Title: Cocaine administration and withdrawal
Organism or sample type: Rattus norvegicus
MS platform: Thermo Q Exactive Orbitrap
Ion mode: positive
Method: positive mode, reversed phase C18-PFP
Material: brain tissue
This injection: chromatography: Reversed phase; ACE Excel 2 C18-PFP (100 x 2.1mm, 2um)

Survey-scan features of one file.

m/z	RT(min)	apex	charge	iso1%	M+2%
187.2	0.68	8.3e4	-	-	-
374.8	0.68	7.9e4	-	-	-
332.1	0.68	6.4e4	-	-	-
356.0	0.68	5.5e4	-	-	-
242.1	0.68	4.6e4	1	28	-
373.8	0.68	3.7e4	-	-	-
367.8	0.69	1.0e5	1	38	-
378.1	0.69	7.2e4	-	-	-
349.1	0.69	7.2e4	-	-	-
195.0	0.69	6.6e4	-	-	-
319.9	0.69	6.3e4	-	-	-
247.1	0.69	5.7e4	-	-	-
471.9	0.69	5.2e4	-	-	-
343.8	0.69	5.0e4	-	-	-
200.1	0.69	3.7e4	-	-	-
243.0	0.69	3.6e4	-	-	-
338.1	0.69	3.5e4	-	-	-
361.0	0.69	3.3e4	-	-	-
376.4	0.69	1.1e5	-	-	-
383.8	0.69	1.1e5	1	18	-
458.6	0.69	8.0e4	-	-	-
152.2	0.69	8.0e4	-	-	-
284.3	0.69	7.6e4	-	-	-
268.1	0.69	7.1e4	-	-	-
145.1	0.69	6.4e4	-	-	-
339.1	0.69	5.6e4	-	-	-
481.9	0.69	5.1e4	1	16	-
382.9	0.69	4.9e4	-	-	-
359.0	0.69	4.4e4	-	-	-
432.1	0.69	4.1e4	-	-	-
261.1	0.70	1.0e5	-	-	-
159.1	0.70	8.5e4	1	19	-
376.9	0.70	7.8e4	-	-	-
352.9	0.70	7.3e4	-	-	-
538.0	0.70	6.0e4	-	-	-
214.1	0.70	4.6e4	-	-	-
354.9	0.70	3.8e4	-	-	-
636.7	0.70	3.7e4	-	-	-
490.0	0.70	2.9e4	1	44	-
283.0	0.71	1.2e5	-	-	-
262.1	0.71	5.3e4	-	-	-
432.8	0.71	5.1e4	1	29	-
304.2	0.71	5.0e4	-	-	-
530.1	0.71	3.9e4	1	44	-
129.2	0.71	3.9e4	-	-	-
522.8	0.71	3.8e4	-	-	-
345.1	0.71	3.5e4	-	-	-
635.9	0.71	3.1e4	-	-	-
271.0	0.71	7.1e4	-	-	-
782.0	0.71	5.8e4	-	-	-
182.0	0.71	5.7e4	-	-	-
529.4	0.71	5.0e4	-	-	-
233.0	0.71	3.3e4	-	-	-
454.0	0.71	3.0e4	-	-	-
489.1	0.71	3.0e4	-	-	-
977.5	0.71	2.9e4	-	-	-
880.5	0.72	9.3e4	1	34	16
175.2	0.72	9.3e4	-	-	-
342.9	0.72	9.1e4	-	-	-
455.0	0.72	8.5e4	1	19	-
195.9	0.72	7.1e4	-	-	-
774.6	0.72	4.7e4	-	-	-
446.0	0.72	4.3e4	-	-	-
434.6	0.72	3.0e4	-	-	-
954.1	0.72	2.7e4	-	-	-
612.6	0.73	5.8e4	-	-	-
880.9	0.73	5.6e4	1	56	26
701.8	0.73	5.0e4	1	50	-
328.1	0.73	6.5e4	-	-	-
503.8	0.73	4.1e4	-	-	-
213.1	0.73	3.8e4	-	-	-
701.3	0.73	2.9e4	-	-	-
176.1	0.74	1.2e5	-	-	-
177.0	0.74	1.2e5	1	14	-
288.0	0.74	1.1e5	1	21	-
337.0	0.74	1.0e5	1	35	-
156.4	0.74	6.2e4	-	-	-
555.5	0.74	5.3e4	-	-	-
457.4	0.74	4.7e4	-	-	-
302.0	0.74	4.4e4	-	-	-
303.0	0.74	3.1e4	-	-	-
374.2	0.74	3.0e4	-	-	-
960.7	0.74	2.9e4	-	-	-
207.1	0.75	5.7e4	-	-	-
620.0	0.75	4.0e4	-	-	-
450.0	0.75	3.2e4	-	-	-
270.7	0.76	5.8e4	-	-	-
190.1	0.76	1.1e5	-	-	-
238.1	0.76	6.4e4	-	-	-
126.0	0.76	4.4e4	-	-	-
219.1	0.77	3.4e4	-	-	-
450.7	0.78	5.5e4	1	18	-
369.7	0.78	5.3e4	-	-	-
189.2	0.78	5.2e4	-	-	-
266.1	0.78	4.8e4	-	-	-
235.2	0.78	3.7e4	-	-	-
155.1	0.78	3.6e4	-	-	-
525.7	0.78	1.1e5	-	-	-
524.8	0.78	4.6e4	-	-	-
606.1	0.79	7.0e4	-	-	-
113.1	0.79	4.0e4	-	-	-
856.6	0.80	1.0e5	1	30	14
171.2	0.80	9.8e4	-	-	-
428.7	0.80	7.7e4	1	13	-
145.1	0.80	6.2e4	-	-	-
757.8	0.80	4.2e4	-	-	-
775.6	0.80	6.1e4	1	43	-
676.9	0.80	5.6e4	1	32	-
503.9	0.80	5.3e4	-	-	-
486.0	0.80	5.0e4	-	-	-
602.2	0.80	4.4e4	-	-	-
311.2	0.80	3.1e4	-	-	-
371.0	0.80	2.9e4	-	-	-
114.2	0.81	7.5e4	-	-	-
678.9	0.81	3.2e4	1	32	-
342.9	0.81	2.8e4	-	-	-
594.1	0.81	2.7e4	1	44	-
168.1	0.82	8.0e4	-	-	-
203.1	0.82	6.1e4	-	-	-
503.4	0.82	2.9e4	-	-	-
810.0	0.83	4.5e4	-	-	-
322.9	0.83	3.9e4	1	27	-
809.8	0.83	3.6e4	-	-	-
403.6	0.84	3.1e4	-	-	-
212.2	0.84	5.4e4	-	-	-
123.2	0.84	4.5e4	-	-	-
224.1	0.84	3.7e4	-	-	-
124.3	0.85	1.1e5	-	-	-
252.1	0.85	3.6e4	-	-	-
413.7	0.86	4.1e4	1	28	-
89.4	0.86	3.3e4	-	-	-
129.2	0.87	1.1e5	-	-	-
130.2	0.87	7.5e4	-	-	-
351.2	0.87	5.0e4	-	-	-
322.0	0.87	3.5e4	-	-	-
251.2	0.87	3.3e4	-	-	-
648.7	0.88	5.0e4	1	35	-
853.5	0.88	2.8e4	1	43	-
267.2	0.89	7.7e4	1	15	-
184.4	0.89	5.6e4	-	-	-
139.2	0.89	3.6e4	-	-	-
683.3	0.89	8.5e4	-	-	-
249.2	0.90	8.1e4	1	18	-
143.2	0.90	4.5e4	-	-	-
212.1	0.91	3.8e4	-	-	-
434.0	0.91	1.0e5	1	16	3
416.8	0.91	1.0e5	1	21	-
148.1	0.91	5.5e4	-	-	-
391.1	0.91	3.2e4	-	-	-
514.8	0.91	3.1e4	1	23	-
416.1	0.91	2.8e4	-	-	-
257.1	0.92	1.2e5	1	16	8
256.2	0.92	5.8e4	-	-	-
192.1	0.92	4.9e4	-	-	-
141.2	0.92	4.3e4	-	-	-
194.1	0.92	3.5e4	-	-	-
80.3	0.92	3.0e4	-	-	-
239.1	0.92	2.7e4	-	-	-
154.1	0.93	5.1e4	-	-	-
348.2	0.93	3.9e4	1	32	-
456.0	0.93	5.1e4	1	30	9
534.0	0.94	7.6e4	-	-	-
247.2	0.94	3.1e4	-	-	-
209.1	0.95	7.5e4	-	-	-
158.8	0.95	7.3e4	-	-	-
297.9	0.95	2.8e4	-	-	-
179.0	0.95	5.9e4	-	-	-
487.0	0.96	1.0e5	1	34	7
233.0	0.96	4.0e4	-	-	-
521.6	0.96	3.4e4	-	-	-
305.0	0.96	3.0e4	-	-	-
158.3	0.97	3.4e4	-	-	-
318.9	0.97	3.3e4	-	-	-
425.1	0.97	3.6e4	1	27	-
311.9	0.98	6.0e4	-	-	-
265.2	0.98	4.9e4	-	-	-
157.2	0.99	6.5e4	-	-	-
212.1	0.99	5.1e4	-	-	-
195.0	0.99	3.8e4	-	-	-
242.9	0.99	3.0e4	-	-	-
286.1	0.99	4.1e4	-	-	-
946.1	1.00	1.1e5	1	39	14
926.8	1.00	5.7e4	-	-	-
828.0	1.01	8.3e4	-	-	-
205.1	1.01	6.4e4	-	-	-
882.0	1.01	4.6e4	-	-	-
225.0	1.02	7.9e4	1	17	-
148.1	1.02	5.0e4	-	-	-
103.3	1.02	4.9e4	-	-	-
577.4	1.02	3.0e4	-	-	-
435.3	1.02	3.3e4	1	42	-
845.4	1.03	9.3e4	-	-	-
567.8	1.03	3.0e4	-	-	-
810.8	1.04	6.5e4	1	29	11
454.2	1.04	4.3e4	1	42	-
227.5	1.04	5.2e4	-	-	-
641.6	1.04	3.6e4	1	17	-
242.2	1.05	3.6e4	-	-	-
256.2	1.06	1.1e5	1	22	-
335.9	1.06	4.6e4	-	-	-
184.2	1.06	3.0e4	-	-	-
281.9	1.06	2.8e4	-	-	-
338.8	1.06	1.2e5	1	15	-
203.1	1.06	7.0e4	-	-	-
204.2	1.06	6.5e4	-	-	-
192.1	1.06	6.0e4	-	-	-
261.8	1.06	5.3e4	-	-	-
230.0	1.06	3.6e4	-	-	-
108.3	1.07	9.2e4	-	-	-
259.7	1.07	3.5e4	-	-	-
292.2	1.07	2.9e4	-	-	-
186.1	1.08	1.0e5	-	-	-
352.9	1.08	9.9e4	1	36	-
187.0	1.08	7.0e4	-	-	-
927.7	1.08	4.8e4	-	-	-
371.0	1.08	4.3e4	-	-	-
520.6	1.08	3.9e4	-	-	-
201.0	1.08	3.7e4	-	-	-
521.6	1.08	3.5e4	-	-	-
200.1	1.08	3.2e4	-	-	-
178.2	1.08	3.2e4	-	-	-
176.0	1.09	1.2e5	-	-	-
933.4	1.09	6.8e4	1	38	-
848.9	1.09	5.6e4	-	-	-
996.4	1.09	4.8e4	-	-	-
503.2	1.09	4.3e4	-	-	-
260.9	1.09	4.3e4	-	-	-
839.0	1.09	3.6e4	-	-	-
756.5	1.09	2.9e4	-	-	-
839.8	1.09	7.7e4	-	-	-
840.7	1.09	6.7e4	1	44	-
981.0	1.09	5.6e4	-	-	-
838.4	1.09	3.4e4	-	-	-
327.8	1.10	4.9e4	1	16	-
916.2	1.10	3.8e4	1	78	-
994.2	1.10	3.6e4	-	-	-
824.1	1.10	3.6e4	-	-	-
487.4	1.10	3.3e4	-	-	-
656.7	1.10	9.1e4	-	-	-
653.2	1.10	7.3e4	-	-	-
303.9	1.10	6.9e4	-	-	-
107.2	1.10	6.6e4	-	-	-
136.2	1.10	4.9e4	-	-	-
908.7	1.10	4.6e4	1	57	-
213.0	1.10	3.8e4	-	-	-
822.7	1.10	3.5e4	-	-	-
244.2	1.10	3.0e4	-	-	-
212.3	1.10	2.9e4	-	-	-
488.0	1.11	1.1e5	-	-	-
984.6	1.11	5.5e4	-	-	-
133.2	1.11	4.7e4	-	-	-
654.6	1.11	3.9e4	-	-	-
900.7	1.11	3.0e4	-	-	-
485.4	1.12	1.1e5	1	23	-
298.8	1.12	1.0e5	-	-	-
210.0	1.12	3.0e4	-	-	-
324.8	1.12	2.9e4	1	28	-
465.2	1.12	2.8e4	-	-	-
333.7	1.12	5.0e4	-	-	-
318.0	1.12	3.2e4	-	-	-
296.5	1.12	3.1e4	-	-	-
297.0	1.13	9.8e4	-	-	-
285.9	1.13	9.2e4	1	22	8
261.2	1.13	6.9e4	-	-	-
300.0	1.13	6.5e4	-	-	-
990.2	1.13	4.0e4	-	-	-
497.6	1.13	3.7e4	1	36	-
333.2	1.13	3.1e4	-	-	-
180.9	1.13	1.2e5	-	-	-
250.1	1.13	1.1e5	1	26	-
258.1	1.13	7.3e4	1	19	-
215.2	1.13	5.3e4	-	-	-
275.2	1.13	4.9e4	1	17	-
452.4	1.13	4.8e4	-	-	-
289.0	1.13	3.6e4	-	-	-
262.2	1.13	3.5e4	-	-	-
113.2	1.14	6.2e4	-	-	-
349.9	1.14	5.4e4	1	27	-
189.2	1.14	5.2e4	-	-	-
194.8	1.15	7.6e4	-	-	-
89.3	1.15	2.7e4	-	-	-
216.1	1.15	2.7e4	-	-	-
180.1	1.16	9.6e4	-	-	-
194.2	1.17	3.5e4	-	-	-
80.2	1.18	8.8e4	-	-	-
224.1	1.18	6.6e4	-	-	-
198.1	1.18	3.7e4	-	-	-
236.0	1.20	3.1e4	-	-	-
675.1	1.21	5.0e4	1	36	-
144.2	1.21	3.5e4	-	-	-
372.0	1.21	3.3e4	-	-	-
677.4	1.21	3.0e4	-	-	-
146.2	1.21	2.9e4	-	-	-
748.2	1.22	6.6e4	1	35	-
258.1	1.22	5.5e4	-	-	-
324.0	1.22	4.3e4	-	-	-
666.5	1.23	1.2e5	1	57	-
756.2	1.23	9.5e4	1	56	-
649.1	1.23	8.1e4	1	24	7
758.4	1.23	3.6e4	-	-	-
648.4	1.23	3.4e4	-	-	-
685.5	1.23	3.0e4	1	29	25
346.2	1.23	1.1e5	1	25	-
837.1	1.23	5.0e4	1	50	-
811.2	1.23	4.6e4	-	-	-
684.5	1.23	3.2e4	-	-	-
729.7	1.23	2.9e4	-	-	-
815.5	1.24	5.0e4	-	-	-
810.8	1.24	4.9e4	1	53	-
824.7	1.24	3.3e4	1	25	-
847.0	1.24	3.0e4	1	38	-
895.9	1.25	8.4e4	-	-	-
824.2	1.25	7.9e4	1	10	-
905.2	1.25	7.1e4	-	-	-
823.4	1.25	5.8e4	-	-	-
909.5	1.25	5.0e4	-	-	-
897.2	1.25	4.0e4	1	50	-
922.7	1.25	2.9e4	-	-	-
904.6	1.25	1.1e5	1	40	-
976.8	1.25	5.5e4	-	-	-
360.2	1.25	4.9e4	-	-	-
814.9	1.25	4.6e4	-	-	-
890.9	1.25	4.5e4	-	-	-
973.6	1.25	3.0e4	1	70	-
985.6	1.26	9.0e4	1	56	-
304.1	1.26	6.5e4	-	-	-
910.2	1.26	5.6e4	-	-	-
978.6	1.26	3.0e4	1	38	-
456.4	1.26	2.8e4	-	-	-
184.2	1.26	2.7e4	-	-	-
391.1	1.27	1.1e5	1	21	-
269.2	1.27	6.4e4	-	-	-
478.3	1.27	5.6e4	1	21	-
981.9	1.27	8.9e4	1	41	14
990.5	1.27	4.5e4	-	-	-
177.2	1.27	4.2e4	-	-	-
353.3	1.27	3.4e4	-	-	-
376.1	1.28	7.5e4	-	-	-
353.9	1.28	6.0e4	-	-	-
172.1	1.28	5.4e4	-	-	-
223.1	1.28	5.2e4	-	-	-
253.2	1.28	4.5e4	-	-	-
442.2	1.28	3.9e4	1	22	26
476.6	1.28	3.1e4	1	32	-
148.0	1.29	8.0e4	-	-	-
387.2	1.29	7.1e4	1	23	11
161.2	1.29	4.8e4	-	-	-
298.1	1.29	4.0e4	-	-	-
454.0	1.29	3.3e4	1	24	10
999.1	1.29	2.9e4	-	-	-
213.1	1.29	3.3e4	-	-	-
341.8	1.29	3.1e4	-	-	-
217.1	1.29	2.9e4	-	-	-
325.0	1.30	3.9e4	-	-	-
315.0	1.31	6.8e4	-	-	-
157.2	1.31	4.3e4	-	-	-
193.2	1.31	4.0e4	-	-	-
189.2	1.31	3.7e4	-	-	-
370.9	1.31	9.2e4	1	29	23
261.9	1.31	5.4e4	-	-	-
261.2	1.31	4.6e4	-	-	-
92.2	1.31	3.4e4	-	-	-
749.4	1.31	3.2e4	-	-	-
487.8	1.32	9.1e4	-	-	-
672.2	1.32	6.5e4	-	-	-
428.5	1.32	5.1e4	-	-	-
916.4	1.32	4.9e4	-	-	-
269.2	1.32	3.9e4	-	-	-
330.0	1.32	3.8e4	-	-	-
675.6	1.32	2.9e4	-	-	-
433.4	1.32	2.8e4	1	24	28
190.1	1.33	1.2e5	-	-	-
182.2	1.33	5.7e4	-	-	-
433.7	1.33	2.9e4	1	23	26
206.1	1.34	4.2e4	-	-	-
543.9	1.34	4.1e4	-	-	-
203.1	1.34	3.4e4	-	-	-
278.1	1.34	8.4e4	-	-	-
400.0	1.34	3.5e4	-	-	-
235.0	1.34	2.8e4	-	-	-
361.1	1.35	1.1e5	1	20	-
95.4	1.35	3.5e4	-	-	-
364.0	1.36	1.0e5	-	-	-
348.9	1.36	7.7e4	1	18	-
255.4	1.36	6.7e4	-	-	-
510.0	1.36	5.1e4	1	34	13
232.1	1.36	3.8e4	-	-	-
466.6	1.36	3.7e4	-	-	-
150.9	1.36	9.9e4	-	-	-
180.2	1.36	7.4e4	-	-	-
101.2	1.36	3.2e4	-	-	-
383.1	1.37	5.7e4	1	32	-
226.2	1.37	3.8e4	-	-	-
189.1	1.37	3.5e4	-	-	-
236.1	1.37	3.1e4	-	-	-
218.0	1.38	3.3e4	-	-	-
311.1	1.38	3.1e4	-	-	-
365.0	1.38	2.8e4	-	-	-
260.2	1.40	9.1e4	-	-	-
175.2	1.41	1.3e5	-	-	-
